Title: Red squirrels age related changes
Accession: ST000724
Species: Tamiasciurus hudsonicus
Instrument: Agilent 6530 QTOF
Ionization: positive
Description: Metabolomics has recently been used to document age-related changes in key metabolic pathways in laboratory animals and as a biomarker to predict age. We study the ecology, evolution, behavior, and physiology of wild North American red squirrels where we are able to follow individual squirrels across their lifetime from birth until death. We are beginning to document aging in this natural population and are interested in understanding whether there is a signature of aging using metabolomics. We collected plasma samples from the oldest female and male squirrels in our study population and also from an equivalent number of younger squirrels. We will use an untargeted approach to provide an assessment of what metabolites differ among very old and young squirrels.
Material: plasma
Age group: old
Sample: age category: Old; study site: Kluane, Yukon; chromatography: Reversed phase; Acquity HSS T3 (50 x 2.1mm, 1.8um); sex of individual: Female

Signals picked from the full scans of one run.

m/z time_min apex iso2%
182.985 0.50 1.6e4 13
151.035 0.51 1.1e4 -
97.969 0.51 8.9e3 -
111.010 0.51 4.3e3 -
139.963 0.51 4.1e3 -
112.006 0.51 3.5e3 -
130.086 0.53 1.4e4 -
116.070 0.53 1.1e4 -
129.138 0.53 6.8e3 -
115.086 0.53 6.6e3 -
249.145 0.53 3.4e3 -
191.076 0.53 1.0e4 -
169.094 0.53 8.7e3 -
177.061 0.53 6.9e3 -
155.079 0.53 5.8e3 -
72.081 0.53 5.4e3 -
327.052 0.54 8.8e3 -
313.035 0.54 5.8e3 -
531.015 0.54 5.0e3 -
463.026 0.54 3.7e3 -
516.998 0.54 3.6e3 -
259.063 0.54 3.4e3 -
161.128 0.54 3.3e3 -
974.813 0.55 1.8e4 -
744.846 0.55 7.4e3 -
676.858 0.55 5.2e3 -
982.797 0.55 4.5e3 -
599.001 0.55 3.4e3 -
514.875 0.56 1.8e4 -
582.863 0.56 1.7e4 -
718.839 0.56 1.6e4 -
786.828 0.56 1.5e4 -
174.937 0.56 1.5e4 -
854.815 0.56 1.4e4 -
650.851 0.56 1.3e4 -
258.899 0.56 1.3e4 -
106.950 0.56 1.3e4 -
310.913 0.56 1.1e4 -
122.924 0.56 7.3e3 -
462.862 0.56 5.2e3 -
394.874 0.56 4.5e3 -
448.888 0.56 3.2e3 -
488.873 0.57 1.2e4 -
436.863 0.57 7.6e3 -
300.891 0.57 3.9e3 -
352.898 0.58 1.7e4 -
420.886 0.58 1.5e4 -
234.894 0.58 1.3e4 -
410.856 0.58 1.2e4 -
412.852 0.58 7.2e3 -
248.872 0.58 6.3e3 -
480.841 0.58 4.7e3 -
344.866 0.58 4.5e3 -
183.111 0.58 6.9e3 -
342.868 0.58 6.6e3 -
264.851 0.58 5.5e3 -
148.935 0.58 4.7e3 -
458.786 0.58 3.5e3 -
200.042 0.58 3.4e3 -
211.142 0.59 1.7e4 -
189.159 0.59 1.5e4 -
208.890 0.59 1.4e4 -
392.796 0.59 5.2e3 -
460.782 0.59 4.2e3 -
390.798 0.59 4.2e3 -
450.754 0.59 4.0e3 -
334.837 0.59 3.7e3 -
112.895 0.60 1.1e4 -
266.849 0.60 7.2e3 -
273.100 0.63 1.6e4 -
220.041 0.63 1.0e4 -
59.057 0.63 6.2e3 -
223.070 0.64 1.6e4 -
241.081 0.64 7.4e3 -
58.049 0.64 4.2e3 -
136.027 0.65 1.6e4 -
181.009 0.65 1.3e4 -
175.036 0.65 6.3e3 -
114.046 0.65 5.8e3 -
325.092 0.65 3.4e3 -
249.132 0.66 1.9e4 -
178.042 0.67 4.0e3 -
423.040 0.68 4.7e3 -
527.141 0.68 6.5e3 -
383.115 0.71 8.6e3 -
261.009 0.71 6.2e3 -
146.041 0.71 3.5e3 -
190.992 0.72 1.4e4 -
76.074 0.72 1.4e4 -
249.153 0.72 1.3e4 -
254.106 0.72 1.3e4 -
132.984 0.72 1.1e4 -
119.014 0.73 1.5e4 -
180.999 0.73 6.8e3 -
95.008 0.73 6.7e3 -
235.164 0.73 6.4e3 -
65.004 0.73 4.8e3 -
73.027 0.73 4.5e3 -
128.031 0.73 4.2e3 -
290.133 0.73 1.6e4 -
312.114 0.73 5.8e3 -
162.110 0.74 1.8e4 -
156.071 0.74 5.2e3 -
236.996 0.75 8.9e3 -
186.106 0.75 3.3e3 -
120.064 0.76 8.6e3 -
134.080 0.79 4.1e3 -
160.130 0.83 6.2e3 -
286.120 0.85 8.4e3 -
146.044 0.85 8.0e3 -
263.186 0.85 7.9e3 -
135.004 0.86 1.0e4 -
128.034 0.86 5.9e3 -
142.940 0.87 4.3e3 -
174.085 0.87 3.8e3 -
91.040 0.88 3.6e3 -
55.055 0.89 1.7e4 -
254.119 0.89 1.7e4 -
260.123 0.89 5.4e3 -
217.069 0.89 4.6e3 -
115.050 0.89 3.8e3 -
133.056 0.89 1.7e4 -
219.097 0.89 7.9e3 -
155.042 0.89 5.3e3 -
128.071 0.89 4.1e3 -
174.041 0.89 3.3e3 -
190.995 0.91 3.6e3 -
192.037 0.92 4.0e3 -
84.045 0.93 1.1e4 -
259.093 0.93 3.8e3 -
189.124 0.94 6.2e3 -
267.061 0.94 5.5e3 -
74.024 0.94 5.2e3 -
186.109 0.94 5.0e3 -
245.078 0.94 4.6e3 -
370.054 0.94 4.2e3 -
229.088 0.95 4.7e3 -
298.085 0.96 9.5e3 -
314.061 0.96 5.4e3 -
233.982 0.98 6.6e3 -
204.064 0.99 1.5e4 -
205.035 0.99 9.9e3 -
166.061 0.99 9.0e3 -
102.055 0.99 4.8e3 -
160.097 0.99 1.9e4 -
172.041 0.99 7.4e3 -
123.046 0.99 7.3e3 -
305.208 0.99 6.6e3 -
302.118 0.99 5.1e3 -
56.050 0.99 4.7e3 -
91.040 0.99 4.6e3 -
160.026 0.99 4.1e3 -
252.092 0.99 3.3e3 -
263.197 1.00 1.3e4 -
231.099 1.00 1.3e4 -
185.986 1.00 3.5e3 -
124.041 1.01 4.3e3 -
110.013 1.01 4.2e3 -
190.078 1.01 3.5e3 -
95.012 1.02 7.9e3 -
65.006 1.02 5.3e3 -
73.029 1.02 4.2e3 -
212.055 1.02 3.4e3 -
119.019 1.03 1.3e4 -
161.010 1.03 3.9e3 -
233.013 1.04 7.3e3 -
157.047 1.04 4.4e3 -
148.049 1.04 3.3e3 -
215.018 1.04 1.5e4 -
319.122 1.04 4.6e3 -
156.072 1.04 4.1e3 -
128.108 1.06 6.7e3 -
168.095 1.06 3.3e3 -
116.104 1.06 3.3e3 -
145.032 1.08 4.9e3 -
156.070 1.09 5.2e3 -
295.068 1.11 2.0e4 -
175.002 1.11 1.9e4 -
273.084 1.11 8.4e3 -
132.078 1.11 4.9e3 -
143.033 1.11 3.4e3 -
197.988 1.12 4.0e3 -
202.109 1.14 6.6e3 -
140.066 1.14 5.5e3 -
140.037 1.15 6.2e3 -
172.043 1.17 6.0e3 -
122.030 1.17 3.8e3 -
101.024 1.19 4.2e3 -
132.075 1.21 4.0e3 -
152.034 1.22 1.4e4 -
84.046 1.22 9.2e3 -
291.073 1.23 4.9e3 -
148.098 1.24 9.9e3 -
551.197 1.24 4.8e3 18
573.180 1.24 3.4e3 -
107.071 1.24 4.1e3 -
383.140 1.25 7.9e3 15
233.114 1.25 4.4e3 -
566.165 1.25 3.7e3 11
312.120 1.25 3.3e3 -
114.056 1.28 3.2e3 -
88.040 1.29 1.9e4 -
132.073 1.29 4.6e3 -
125.021 1.29 6.2e3 -
224.587 1.29 4.3e3 -
197.986 1.29 4.2e3 -
186.111 1.30 8.5e3 -
115.050 1.31 5.7e3 -
167.073 1.31 4.1e3 -
143.066 1.33 9.5e3 -
140.067 1.33 4.7e3 -
450.163 1.34 5.0e3 -
123.044 1.34 1.2e4 -
314.059 1.34 8.4e3 -
147.043 1.34 7.6e3 -
200.127 1.34 6.3e3 -
147.072 1.34 6.1e3 -
119.048 1.34 5.9e3 -
575.126 1.34 3.5e3 -
229.154 1.35 1.0e4 -
125.987 1.36 6.1e3 -
188.127 1.37 5.7e3 -
233.009 1.37 4.9e3 -
221.092 1.38 1.6e4 -
141.959 1.38 1.1e4 -
245.076 1.38 7.2e3 -
145.049 1.38 3.7e3 -
113.034 1.39 1.2e4 -
299.088 1.39 3.7e3 -
172.976 1.39 3.2e3 -
223.085 1.39 7.5e3 -
267.059 1.39 4.8e3 -
613.160 1.40 4.9e3 16
308.081 1.40 4.6e3 -
551.196 1.42 5.2e3 14
241.154 1.44 4.1e3 -
274.140 1.44 3.6e3 -
127.037 1.45 6.4e3 -
292.090 1.45 3.6e3 -
144.101 1.47 8.5e3 -
69.070 1.49 8.3e3 -
147.075 1.49 3.8e3 -
308.069 1.52 4.5e3 -
237.087 1.52 3.5e3 -
307.045 1.54 1.5e4 -
176.071 1.54 3.5e3 -
432.237 1.54 3.3e3 -
174.123 1.55 4.2e3 -
244.076 1.60 9.7e3 -
340.197 1.62 1.4e4 -
489.142 1.62 1.3e4 18
245.076 1.62 7.5e3 -
511.124 1.62 6.3e3 -
512.150 1.62 3.6e3 -
575.126 1.63 5.0e3 -
383.139 1.63 3.6e3 -
316.134 1.71 5.8e3 9
164.074 1.71 3.8e3 -
130.073 1.72 5.8e3 -
105.528 1.73 4.0e3 -
175.048 1.74 5.1e3 -
296.197 1.76 5.0e3 -
237.087 1.77 6.2e3 -
186.112 1.79 1.6e4 -
356.149 1.79 5.8e3 -
136.060 1.82 6.5e3 -
203.081 1.83 1.4e4 -
293.244 1.83 5.7e3 -
499.165 1.83 3.3e3 -
205.076 1.84 5.6e3 -
154.059 1.84 4.8e3 -
157.084 1.84 4.7e3 -
276.111 1.84 3.6e3 -
216.123 1.85 3.8e3 -
152.057 1.87 1.7e4 -
292.078 1.87 1.0e4 -
372.144 1.88 6.8e3 -
116.065 1.88 3.3e3 -
294.155 1.90 5.9e3 -
276.103 1.90 4.8e3 -
230.101 1.91 5.9e3 -
276.139 1.91 3.2e3 -
58.066 1.92 6.3e3 -
365.129 1.92 3.8e3 -
145.035 1.93 5.5e3 -
168.064 2.01 3.4e3 -
262.165 2.02 1.3e4 -
232.128 2.04 4.2e3 -
175.093 2.05 4.6e3 -
230.133 2.06 3.6e3 -
174.112 2.08 1.5e4 -
166.048 2.09 5.6e3 -
258.120 2.11 3.3e3 -
139.037 2.12 6.3e3 -
147.069 2.14 3.5e3 -
252.124 2.15 4.2e3 -
229.066 2.19 3.6e3 -
237.088 2.19 4.3e3 -
289.090 2.20 4.6e3 -
144.066 2.21 1.8e4 14
94.066 2.24 4.0e3 -
158.154 2.24 1.5e4 -
136.075 2.24 3.5e3 -
101.060 2.29 8.6e3 -
141.052 2.29 5.0e3 -
161.565 2.31 4.2e3 -
151.095 2.33 4.7e3 -
215.088 2.34 5.1e3 -
215.090 2.34 4.6e3 -
413.149 2.37 3.5e3 -
191.066 2.39 3.6e3 -
182.985 2.39 4.7e3 -
247.129 2.42 1.2e4 -
272.136 2.42 3.9e3 -
172.977 2.43 7.3e3 -
245.149 2.43 4.9e3 -
158.003 2.43 4.5e3 -
125.986 2.44 1.5e4 -
382.127 2.45 6.1e3 -
84.960 2.45 5.5e3 -
230.064 2.49 3.9e3 -
403.075 2.51 6.4e3 -
374.095 2.52 5.8e3 16
247.094 2.54 1.7e4 -
189.037 2.55 3.8e3 -
103.023 2.56 7.1e3 -
100.081 2.57 5.7e3 -
131.016 2.58 1.9e4 -
237.052 2.60 1.8e4 -
209.013 2.60 1.7e4 -
239.047 2.60 1.2e4 -
121.019 2.61 9.1e3 -
230.062 2.61 4.3e3 -
202.143 2.74 1.4e4 -
158.003 2.74 4.5e3 -
183.066 2.74 3.2e3 -
364.133 2.74 1.3e4 -
230.096 2.74 1.0e4 -
182.570 2.74 3.6e3 -
86.097 2.76 3.6e3 -
205.076 2.79 3.6e3 -
127.050 2.83 3.3e3 -
367.134 2.84 4.8e3 -
238.111 2.84 1.2e4 -
260.094 2.85 1.5e4 -
250.094 2.88 3.2e3 -
225.043 2.89 1.1e4 -
311.125 2.89 4.8e3 -
132.000 2.89 3.2e3 -
207.033 2.89 5.6e3 -
135.012 2.89 5.6e3 -
242.072 2.89 4.6e3 -
276.179 2.94 3.6e3 -
203.081 2.96 8.9e3 -
207.087 2.98 9.1e3 -
141.053 2.98 5.2e3 -
222.091 2.98 4.9e3 -
204.081 2.99 5.0e3 -
221.092 2.99 9.2e3 -
185.078 3.00 5.1e3 -
235.108 3.00 3.2e3 -
140.070 3.03 4.3e3 -
182.078 3.03 4.2e3 -
307.667 3.07 1.5e4 -
202.143 3.08 2.0e4 -
188.127 3.08 3.4e3 -
350.121 3.08 3.4e3 -
155.032 3.09 3.5e3 -
171.063 3.15 4.9e3 -
158.011 3.18 4.3e3 -
294.109 3.22 1.3e4 -
296.104 3.22 6.7e3 -
200.073 3.22 3.9e3 -
141.958 3.27 1.9e4 -
144.102 3.31 2.0e4 -
256.155 3.33 4.7e3 -
170.082 3.35 3.9e3 -
129.536 3.38 5.5e3 -
150.053 3.38 5.3e3 -
258.069 3.38 3.4e3 -
272.149 3.41 7.0e3 -
216.068 3.41 3.2e3 -
382.179 3.46 3.9e3 -
327.228 3.49 3.8e3 -
279.134 3.50 4.1e3 -
261.103 3.50 5.2e3 -
157.083 3.52 1.4e4 -
146.117 3.55 4.7e3 -
61.008 3.59 3.9e3 -
311.160 3.60 5.5e3 -
111.044 3.63 2.0e4 -
147.066 3.63 1.0e4 -
113.524 3.63 5.3e3 -
270.098 3.64 1.1e4 -
386.158 3.64 5.4e3 -
242.013 3.64 3.2e3 -
101.060 3.65 1.1e4 -
380.097 3.65 4.1e3 -
217.105 3.66 1.7e4 -
195.122 3.66 4.7e3 -
